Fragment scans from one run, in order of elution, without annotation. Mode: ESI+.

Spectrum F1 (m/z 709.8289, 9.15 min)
365.1332 999
366.1367 360
233.1693 112
175.1294 109
117.0851 102
337.1043 98
159.1360 84
133.0815 78
291.2162 54
355.2345 43
176.1353 42
281.1935 36
302.7097 35
667.4365 34
706.4568 33
172.1057 31
445.2916 31
653.4013 30

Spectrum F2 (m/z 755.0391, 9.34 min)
175.1291 999
233.1717 848
117.0864 565
291.2145 534
186.1226 504
447.2910 497
157.1169 489
389.2548 339
621.4149 287
115.0696 263
679.4545 254
563.3739 251
118.0917 249
302.2050 225
99.0753 206
505.3326 206
244.1657 206
349.2499 189

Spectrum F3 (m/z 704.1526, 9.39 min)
365.1349 999
175.1309 120
366.1396 115
117.0849 97
157.1167 82
133.0838 66
233.1736 66
291.2159 59
163.0724 59
115.0694 43
701.4282 42
173.1127 41
209.0976 41
99.0761 40
234.1736 38
621.4177 37
563.3907 37
103.0330 35

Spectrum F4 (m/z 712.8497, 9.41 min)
175.1293 999
117.0884 605
233.1727 595
99.0742 508
337.0973 480
157.1185 435
365.1294 306
115.0704 269
291.2127 269
133.0796 225
234.1804 195
366.1384 192
648.4432 180
463.2880 175
191.1306 173
177.1130 158
561.3709 154
355.2232 153

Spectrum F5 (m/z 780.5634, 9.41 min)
468.3549 999
337.1008 737
175.1299 512
117.0881 341
233.1725 289
157.1198 217
469.3612 190
133.0810 169
464.2896 137
191.1208 128
563.3874 125
389.2438 124
177.1182 114
737.5055 112
204.1501 111
533.3665 110
778.5237 110
291.2147 109

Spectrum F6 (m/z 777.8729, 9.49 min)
337.1028 999
338.1064 426
175.1277 400
233.1723 390
157.1174 326
117.0879 223
463.3262 175
99.0758 174
115.0735 115
234.1749 106
464.3164 93
159.1304 88
367.2258 82
563.3766 82
133.0835 81
177.1064 81
291.2082 81
498.3415 77

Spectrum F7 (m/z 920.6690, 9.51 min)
99.0749 999
115.0713 818
607.2435 761
133.0817 647
157.1192 626
175.1328 600
920.6747 536
233.1670 533
894.6321 497
912.1452 456
289.1918 401
233.0249 373
493.2928 352
667.4166 347
576.3875 344
918.5878 342
308.7296 339
159.1344 331

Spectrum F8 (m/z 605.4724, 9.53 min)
605.4732 999
307.2225 230
321.2378 87
309.1192 63
117.0867 50
505.3385 44
337.1190 35
447.2928 34
565.3552 33
321.1192 28
365.1222 28
175.1321 25
369.2607 24
449.2606 24
115.0729 22
389.2766 20
313.1982 19
603.4093 19

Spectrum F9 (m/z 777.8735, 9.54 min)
117.0864 999
175.1284 973
337.0998 860
233.1697 739
115.0698 545
157.1173 500
99.0760 377
291.2144 327
87.0384 293
159.1346 249
133.0800 227
465.3704 192
327.1990 179
234.1766 177
186.1289 167
197.1148 157
447.2935 148
331.2412 136

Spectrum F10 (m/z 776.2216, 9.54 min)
175.1295 999
117.0869 614
233.1736 597
337.1024 547
157.1165 369
115.0733 289
99.0760 225
291.2158 219
177.1109 201
664.4462 162
186.1160 145
433.2570 137
205.1412 132
231.1481 132
622.4346 129
708.4639 129
739.4891 125
502.7020 121

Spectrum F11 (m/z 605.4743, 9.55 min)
605.4727 999
307.2194 264
321.2393 119
447.2920 65
117.0874 58
322.2444 45
176.1376 39
293.1978 37
505.3105 34
563.3795 34
439.2820 30
233.1688 29
482.3118 28
160.1180 28
448.3003 27
602.6463 27
475.3020 26
157.1089 24

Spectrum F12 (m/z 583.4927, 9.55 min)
299.1357 999
300.1407 169
217.1937 128
235.2033 76
211.1445 70
95.0782 59
177.1593 53
489.7885 48
271.1445 45
581.3843 43
139.1477 39
117.0850 38
432.2625 38
324.7974 37
185.1512 37
268.1211 37
98.0654 36
283.1744 36

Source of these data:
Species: Mus musculus
Mass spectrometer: maXis
Sample: material: feces; strain: C57BL/6NHsd
Dataset: Letrozole Treated Mice Fecal Metabolome
